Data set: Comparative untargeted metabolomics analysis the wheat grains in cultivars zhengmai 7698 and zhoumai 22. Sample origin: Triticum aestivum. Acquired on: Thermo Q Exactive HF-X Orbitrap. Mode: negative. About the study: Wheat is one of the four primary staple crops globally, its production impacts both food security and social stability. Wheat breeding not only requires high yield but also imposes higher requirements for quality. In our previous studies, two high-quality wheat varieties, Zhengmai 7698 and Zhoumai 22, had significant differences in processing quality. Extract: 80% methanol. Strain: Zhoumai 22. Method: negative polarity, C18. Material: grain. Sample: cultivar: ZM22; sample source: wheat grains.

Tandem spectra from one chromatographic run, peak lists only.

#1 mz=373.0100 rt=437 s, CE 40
m/z (Th): 91.022; 146.960; 174.955; 215.019; 215.055; 228.992; 236.951; 264.992; 266.989; 292.988; 301.001; 304.914; 304.989; 312.995; 313.241; 332.993; 352.994; 357.016
int: 167; 641; 999; 134; 381; 153; 148; 132; 127; 125; 139; 625; 113; 156; 161; 221; 264; 162

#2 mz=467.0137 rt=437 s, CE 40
m/z (Th): 96.960; 102.887; 166.830; 215.232; 215.257; 221.166; 269.216; 301.000; 340.985; 426.991; 446.998
int: 131; 99; 114; 999; 329; 124; 119; 328; 125; 197; 158

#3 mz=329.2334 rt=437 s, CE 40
m/z (Th): 59.013; 90.933; 102.933; 146.924; 192.930; 196.226; 240.993; 268.989; 288.995; 301.003; 309.002; 329.238
int: 72; 211; 85; 122; 112; 69; 258; 201; 289; 125; 319; 999

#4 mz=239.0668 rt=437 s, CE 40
m/z (Th): 91.022; 91.110; 102.956; 112.986; 151.076; 170.946; 170.988; 178.994; 179.072; 190.995; 199.002; 207.041; 209.071; 214.254; 218.987; 219.028; 223.028; 239.068
int: 12; 12; 432; 43; 14; 12; 19; 22; 25; 43; 20; 136; 20; 85; 59; 13; 134; 999

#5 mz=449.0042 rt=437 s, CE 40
m/z (Th): 78.958; 96.969; 112.985; 146.962; 152.995; 171.104; 193.086; 201.113; 223.095; 241.097; 300.988; 313.239; 317.212; 335.221; 381.225; 388.991; 408.993; 429.000
int: 527; 41; 498; 45; 999; 60; 72; 195; 211; 44; 114; 452; 61; 225; 536; 57; 67; 63

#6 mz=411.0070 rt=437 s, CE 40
m/z (Th): 200.224; 214.076; 214.102; 280.749; 300.975; 302.990; 330.985; 350.995; 370.995; 390.993; 400.041; 411.003
int: 81; 383; 999; 92; 232; 153; 131; 249; 154; 357; 96; 757

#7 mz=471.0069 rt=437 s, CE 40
m/z (Th): 112.986; 127.896; 191.070; 193.086; 223.098; 300.995; 327.725; 335.221; 403.211; 430.991; 451.003; 471.003
int: 423; 231; 243; 374; 561; 649; 263; 528; 326; 263; 636; 999

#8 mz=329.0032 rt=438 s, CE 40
m/z (Th): 59.013; 82.985; 90.933; 93.947; 146.923; 192.931; 202.993; 213.890; 214.226; 214.252; 240.991; 268.988; 288.994; 300.993; 308.998
int: 94; 87; 235; 77; 129; 173; 84; 90; 999; 271; 252; 269; 279; 369; 259

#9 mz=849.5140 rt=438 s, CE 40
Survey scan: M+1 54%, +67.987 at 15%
m/z (Th): 78.958; 215.103; 215.128; 241.014; 271.230; 279.233; 301.011
int: 125; 999; 167; 139; 126; 99; 153

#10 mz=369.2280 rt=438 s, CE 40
m/z (Th): 136.933; 146.963; 164.927; 174.956; 204.991; 214.997; 217.174; 217.200; 232.915; 277.181; 288.991; 295.191; 300.986; 301.242; 309.002; 311.227; 328.992; 348.999
int: 357; 261; 994; 414; 84; 94; 196; 422; 417; 999; 106; 540; 211; 106; 102; 94; 267; 333

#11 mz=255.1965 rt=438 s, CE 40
m/z (Th): 78.958; 92.996; 96.857; 166.994; 167.015; 170.988; 178.993; 179.815; 186.941; 187.002; 194.989; 206.989; 214.993; 235.003; 255.200
int: 117; 224; 60; 113; 57; 114; 76; 59; 267; 83; 111; 108; 313; 213; 999

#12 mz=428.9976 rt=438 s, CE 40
m/z (Th): 89.024; 101.989; 112.985; 134.917; 157.011; 281.005; 293.178; 293.215; 301.007; 328.990; 340.989; 349.004; 368.989; 388.991; 409.000; 428.994
int: 679; 165; 449; 150; 862; 208; 610; 315; 614; 234; 336; 171; 222; 386; 507; 999

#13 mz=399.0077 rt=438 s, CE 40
m/z (Th): 96.959; 240.801; 248.789; 262.997; 290.990; 300.978; 330.988; 338.992; 358.999; 374.323; 378.991
int: 201; 189; 214; 319; 370; 999; 284; 249; 351; 246; 680

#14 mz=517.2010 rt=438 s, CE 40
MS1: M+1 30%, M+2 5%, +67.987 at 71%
m/z (Th): 78.959; 112.985; 152.997; 174.957; 176.961; 180.975; 201.114; 216.267; 223.097; 295.231; 300.984; 313.238; 335.221; 381.226; 403.211; 449.237; 477.003; 496.999
int: 92; 999; 255; 138; 90; 78; 165; 91; 245; 73; 137; 634; 386; 748; 88; 168; 82; 71

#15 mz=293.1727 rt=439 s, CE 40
m/z (Th): 79.957; 89.023; 92.995; 96.959; 113.097; 157.011; 178.994; 197.118; 221.157; 225.186; 233.006; 244.984; 245.156; 252.993; 265.182; 273.000; 275.205; 277.146
int: 264; 854; 112; 891; 114; 591; 161; 433; 98; 999; 118; 117; 260; 320; 187; 232; 300; 208

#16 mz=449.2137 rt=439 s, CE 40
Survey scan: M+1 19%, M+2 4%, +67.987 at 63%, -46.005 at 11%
m/z (Th): 78.958; 96.969; 112.985; 146.962; 152.995; 174.957; 193.086; 201.113; 216.926; 216.950; 223.095; 300.989; 313.240; 317.212; 335.221; 381.226; 408.991; 429.002
int: 414; 63; 462; 39; 999; 78; 66; 134; 53; 220; 179; 81; 308; 65; 224; 509; 44; 80

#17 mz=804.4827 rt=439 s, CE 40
m/z (Th): 78.958; 109.063; 152.997; 213.756; 213.781; 255.236; 277.226; 281.249; 300.987; 520.233; 626.519; 744.561
int: 95; 63; 74; 263; 999; 300; 75; 864; 333; 85; 88; 94

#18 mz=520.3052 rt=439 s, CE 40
m/z (Th): 78.959; 108.856; 112.985; 152.996; 168.045; 171.104; 180.975; 195.141; 215.068; 224.071; 225.257; 234.104; 248.960; 277.218; 295.228; 301.008; 316.953; 520.305
int: 167; 55; 999; 62; 69; 126; 199; 62; 574; 86; 52; 77; 528; 230; 641; 128; 191; 928

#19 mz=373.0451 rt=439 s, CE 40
m/z (Th): 74.990; 91.022; 93.001; 146.960; 174.955; 228.992; 236.951; 249.000; 264.993; 266.989; 284.998; 300.987; 304.913; 312.991; 332.990; 352.995; 357.015; 358.999
int: 288; 756; 143; 823; 999; 167; 172; 177; 150; 192; 106; 603; 708; 145; 166; 457; 486; 126

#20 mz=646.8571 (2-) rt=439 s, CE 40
m/z (Th): 135.007; 213.494; 213.520; 273.487; 277.176; 300.992; 377.442; 1013.309
int: 81; 419; 999; 72; 74; 377; 80; 91

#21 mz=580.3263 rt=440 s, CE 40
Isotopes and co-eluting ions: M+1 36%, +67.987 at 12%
m/z (Th): 78.958; 109.865; 124.110; 152.996; 171.104; 214.127; 214.153; 218.073; 277.221; 295.228; 301.003; 341.821; 520.305
int: 115; 50; 57; 69; 87; 355; 568; 58; 218; 442; 212; 66; 999

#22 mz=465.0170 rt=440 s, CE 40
m/z (Th): 56.962; 61.026; 78.958; 96.959; 153.981; 192.930; 285.069; 300.998; 336.990; 384.995; 397.191; 405.004; 424.996; 445.012
int: 168; 155; 325; 223; 200; 170; 250; 510; 191; 185; 999; 240; 339; 333

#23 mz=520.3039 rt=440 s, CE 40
m/z (Th): 78.958; 112.985; 171.103; 180.974; 216.949; 224.071; 248.961; 255.153; 276.771; 277.221; 295.228; 301.003; 310.714; 316.953; 520.305
int: 124; 999; 86; 141; 287; 69; 444; 31; 29; 142; 379; 75; 39; 121; 485

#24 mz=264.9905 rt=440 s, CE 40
m/z (Th): 78.958; 96.959; 112.986; 128.996; 159.147; 176.998; 178.992; 181.064; 197.004; 204.992; 216.989; 221.192; 224.998; 244.987; 264.994
int: 90; 999; 72; 21; 21; 32; 86; 23; 22; 30; 204; 21; 39; 148; 389

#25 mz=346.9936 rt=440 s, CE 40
m/z (Th): 112.986; 213.992; 214.017; 240.992; 278.991; 286.998; 298.996; 300.976; 306.988; 326.995; 328.827
int: 74; 243; 999; 156; 228; 112; 93; 259; 341; 302; 86

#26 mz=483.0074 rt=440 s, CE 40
m/z (Th): 100.968; 159.076; 278.918; 290.989; 300.993; 422.999; 442.988; 446.702; 462.996; 483.001
int: 311; 263; 305; 314; 999; 443; 320; 344; 278; 633

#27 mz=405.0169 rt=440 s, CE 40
m/z (Th): 132.979; 200.972; 225.754; 240.993; 276.993; 300.998; 313.675; 345.001; 364.990; 379.193; 384.996
int: 312; 263; 338; 368; 360; 915; 337; 394; 964; 377; 999

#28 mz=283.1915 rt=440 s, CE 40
m/z (Th): 59.013; 90.061; 108.991; 128.995; 130.919; 166.993; 194.988; 202.994; 214.995; 215.165; 216.989; 221.191; 235.000; 242.988; 254.987; 262.999; 265.184; 283.195
int: 599; 43; 93; 41; 39; 55; 65; 45; 99; 999; 175; 436; 45; 71; 72; 126; 159; 590

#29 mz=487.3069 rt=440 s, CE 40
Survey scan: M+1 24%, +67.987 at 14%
m/z (Th): 59.013; 83.049; 109.065; 112.985; 125.060; 175.040; 213.862; 215.166; 283.153; 290.993; 300.983; 317.995; 371.298; 425.310; 426.990; 443.317; 466.997; 487.308
int: 45; 111; 160; 36; 70; 56; 531; 52; 87; 29; 142; 29; 123; 41; 39; 287; 60; 999

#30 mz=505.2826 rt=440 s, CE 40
m/z (Th): 136.932; 137.956; 146.061; 146.961; 164.927; 174.957; 232.916; 300.904; 300.971; 301.005; 320.857; 378.268; 444.991; 505.281
int: 82; 53; 107; 80; 299; 189; 126; 58; 65; 114; 64; 57; 60; 999

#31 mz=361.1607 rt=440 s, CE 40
m/z (Th): 79.957; 89.023; 96.960; 140.995; 157.011; 162.165; 215.944; 215.971; 221.157; 225.189; 233.197; 252.991; 280.986; 293.174; 301.002; 321.003; 340.992
int: 82; 334; 34; 57; 345; 36; 203; 191; 45; 80; 39; 88; 68; 999; 135; 145; 124

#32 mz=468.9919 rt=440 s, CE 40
m/z (Th): 99.134; 112.986; 151.956; 174.966; 217.240; 248.963; 271.232; 300.999; 320.902; 429.005
int: 129; 578; 146; 176; 999; 304; 249; 287; 144; 200

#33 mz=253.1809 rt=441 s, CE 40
m/z (Th): 116.929; 116.996; 165.017; 166.994; 185.004; 204.991; 205.011; 209.191; 212.999; 217.224; 217.261; 232.983; 233.008; 253.184
int: 108; 343; 111; 260; 139; 331; 123; 707; 159; 223; 212; 781; 126; 999

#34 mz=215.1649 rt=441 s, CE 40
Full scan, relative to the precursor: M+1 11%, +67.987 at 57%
m/z (Th): 59.013; 116.996; 128.995; 166.992; 194.987; 215.165
int: 999; 27; 41; 84; 104; 633

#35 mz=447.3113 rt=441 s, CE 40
m/z (Th): 78.959; 112.986; 118.965; 146.960; 152.995; 174.931; 174.955; 242.943; 300.991; 310.931; 429.302; 447.312
int: 29; 22; 43; 469; 74; 29; 999; 454; 27; 72; 44; 100

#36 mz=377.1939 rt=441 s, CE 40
m/z (Th): 96.959; 104.953; 110.975; 112.986; 209.120; 240.935; 240.990; 256.939; 264.149; 288.992; 291.198; 300.988; 309.175; 309.212; 328.987; 331.191; 356.980; 377.194
int: 674; 999; 254; 225; 172; 287; 115; 119; 115; 124; 134; 811; 181; 598; 149; 220; 218; 727

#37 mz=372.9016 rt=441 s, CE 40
m/z (Th): 74.990; 91.021; 146.960; 174.956; 228.992; 236.950; 264.991; 266.987; 269.003; 292.988; 300.967; 301.008; 304.913; 305.177; 312.992; 329.287; 352.992; 357.017
int: 157; 464; 605; 999; 160; 171; 98; 117; 99; 126; 204; 408; 586; 111; 140; 86; 282; 245

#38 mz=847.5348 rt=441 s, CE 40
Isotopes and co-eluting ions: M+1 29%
m/z (Th): 60.926; 66.934; 192.998; 279.237; 300.978; 663.326; 709.488; 709.614
int: 150; 143; 150; 186; 999; 179; 322; 179

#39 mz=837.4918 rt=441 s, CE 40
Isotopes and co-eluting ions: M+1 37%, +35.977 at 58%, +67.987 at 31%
m/z (Th): 159.043; 169.099; 300.973; 301.034; 307.845
int: 403; 284; 999; 487; 301

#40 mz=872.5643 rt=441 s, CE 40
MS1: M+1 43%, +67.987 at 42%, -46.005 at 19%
m/z (Th): 82.007; 126.923; 216.914; 293.854; 300.997; 520.950; 588.358; 690.114
int: 133; 120; 999; 142; 210; 135; 124; 119

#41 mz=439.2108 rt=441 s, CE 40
m/z (Th): 124.861; 166.926; 191.948; 214.878; 214.904; 252.830; 301.000; 338.994; 358.993; 399.000; 418.998; 421.208; 439.211
int: 32; 87; 33; 273; 112; 31; 115; 34; 44; 44; 35; 74; 999

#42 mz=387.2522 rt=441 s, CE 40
m/z (Th): 102.056; 112.985; 114.990; 123.046; 179.109; 182.980; 227.248; 250.966; 300.968; 301.012; 315.157; 319.233; 326.989; 341.113; 346.997; 366.988; 369.244; 387.254
int: 195; 440; 173; 198; 79; 62; 56; 67; 167; 194; 432; 91; 123; 125; 119; 93; 61; 999

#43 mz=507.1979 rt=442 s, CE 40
m/z (Th): 68.995; 87.972; 98.121; 112.985; 146.962; 174.957; 179.966; 215.238; 215.264; 279.237; 284.979; 301.010; 333.211; 421.203; 439.210; 466.998; 487.012; 507.205
int: 90; 90; 100; 99; 103; 243; 101; 981; 172; 138; 113; 200; 96; 120; 999; 169; 118; 920

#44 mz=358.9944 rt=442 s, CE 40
m/z (Th): 99.982; 112.985; 119.086; 201.864; 208.099; 254.990; 271.002; 273.189; 290.990; 291.163; 291.196; 292.986; 300.969; 301.013; 305.842; 313.183; 318.988; 338.995
int: 112; 319; 189; 158; 281; 347; 149; 331; 444; 171; 999; 181; 535; 452; 135; 374; 393; 542

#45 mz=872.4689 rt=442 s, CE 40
m/z (Th): 112.985; 221.758; 249.802; 300.942; 300.998; 301.060; 307.938; 637.074
int: 431; 283; 248; 280; 999; 260; 236; 243

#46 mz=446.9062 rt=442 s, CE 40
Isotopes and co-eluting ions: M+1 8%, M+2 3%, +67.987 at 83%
m/z (Th): 118.965; 146.960; 152.997; 174.955; 242.944; 301.000; 310.931; 429.301
int: 45; 476; 37; 999; 433; 27; 69; 52

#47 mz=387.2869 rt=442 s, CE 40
m/z (Th): 102.055; 112.985; 114.990; 123.046; 177.029; 179.109; 240.988; 250.969; 283.017; 300.983; 315.158; 316.169; 319.232; 326.990; 341.112; 346.994; 366.987; 369.246
int: 314; 999; 522; 539; 148; 253; 165; 159; 142; 469; 945; 161; 271; 288; 287; 364; 239; 296

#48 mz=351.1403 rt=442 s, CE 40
m/z (Th): 59.013; 112.985; 134.106; 215.165; 221.172; 221.193; 242.247; 262.996; 271.004; 283.156; 283.195; 290.993; 296.814; 300.978; 301.014; 302.989; 310.999; 330.991
int: 505; 96; 87; 682; 84; 311; 76; 84; 105; 999; 300; 259; 87; 257; 142; 85; 182; 168

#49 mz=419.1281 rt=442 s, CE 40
m/z (Th): 53.991; 59.013; 78.993; 81.095; 112.986; 152.996; 215.165; 283.153; 283.264; 300.973; 301.016; 338.990; 378.988; 399.003
int: 115; 497; 111; 97; 171; 138; 874; 853; 999; 578; 300; 246; 287; 210

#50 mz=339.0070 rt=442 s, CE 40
m/z (Th): 54.948; 96.959; 187.000; 230.990; 242.287; 250.995; 271.003; 278.988; 290.990; 298.999; 300.982; 311.225; 318.996
int: 170; 999; 166; 210; 180; 262; 212; 405; 528; 578; 621; 180; 334

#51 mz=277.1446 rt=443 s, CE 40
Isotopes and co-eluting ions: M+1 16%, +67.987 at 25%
m/z (Th): 59.013; 62.994; 121.030; 127.113; 134.037; 150.971; 190.997; 192.992; 205.159; 209.004; 216.992; 228.993; 233.157; 236.999; 256.989; 261.989; 277.148
int: 112; 88; 273; 243; 442; 90; 117; 261; 586; 135; 197; 232; 249; 115; 343; 109; 999

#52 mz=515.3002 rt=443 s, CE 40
m/z (Th): 118.966; 146.960; 174.955; 214.852; 214.878; 242.944; 300.990; 310.931; 429.307; 447.319; 515.298
int: 36; 440; 999; 58; 61; 462; 37; 155; 41; 28; 88

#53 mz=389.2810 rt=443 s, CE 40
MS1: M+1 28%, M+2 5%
m/z (Th): 111.059; 115.087; 162.057; 229.200; 237.128; 247.207; 290.213; 300.998; 328.988; 340.988; 368.989; 389.281
int: 20; 28; 23; 33; 17; 267; 155; 174; 28; 25; 54; 999

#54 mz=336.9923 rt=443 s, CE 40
m/z (Th): 92.995; 96.960; 132.979; 159.094; 188.998; 200.969; 251.203; 252.992; 266.989; 269.212; 276.992; 291.198; 296.998; 300.973; 301.016; 316.990
int: 106; 177; 260; 119; 133; 141; 119; 159; 149; 999; 197; 165; 260; 585; 320; 429

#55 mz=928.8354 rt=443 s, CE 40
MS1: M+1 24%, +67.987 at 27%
m/z (Th): 108.862; 221.749; 300.983; 301.047; 792.947
int: 258; 343; 999; 280; 329

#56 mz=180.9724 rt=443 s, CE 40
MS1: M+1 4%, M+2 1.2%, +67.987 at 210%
m/z (Th): 59.013; 71.013; 89.023; 101.023; 112.985; 166.026
int: 27; 30; 30; 35; 999; 20

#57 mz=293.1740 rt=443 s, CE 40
m/z (Th): 79.957; 89.023; 96.959; 157.011; 178.995; 206.989; 209.154; 214.213; 214.238; 216.992; 225.186; 233.006; 245.155; 252.994; 264.991; 265.182; 273.000; 275.202
int: 105; 614; 818; 611; 95; 103; 584; 100; 999; 132; 475; 136; 153; 257; 100; 114; 256; 562

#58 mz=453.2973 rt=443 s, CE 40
m/z (Th): 112.985; 180.972; 248.960; 316.949; 389.282
int: 999; 226; 392; 42; 29

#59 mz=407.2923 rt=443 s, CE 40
m/z (Th): 92.995; 137.836; 185.094; 213.986; 214.011; 247.207; 262.324; 300.995; 326.990; 346.993; 366.989; 386.997; 389.281
int: 61; 75; 184; 999; 167; 80; 72; 347; 86; 124; 114; 163; 431

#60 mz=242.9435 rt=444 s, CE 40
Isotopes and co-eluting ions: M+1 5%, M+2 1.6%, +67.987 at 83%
m/z (Th): 118.965; 146.960; 160.976; 174.955
int: 148; 728; 34; 999
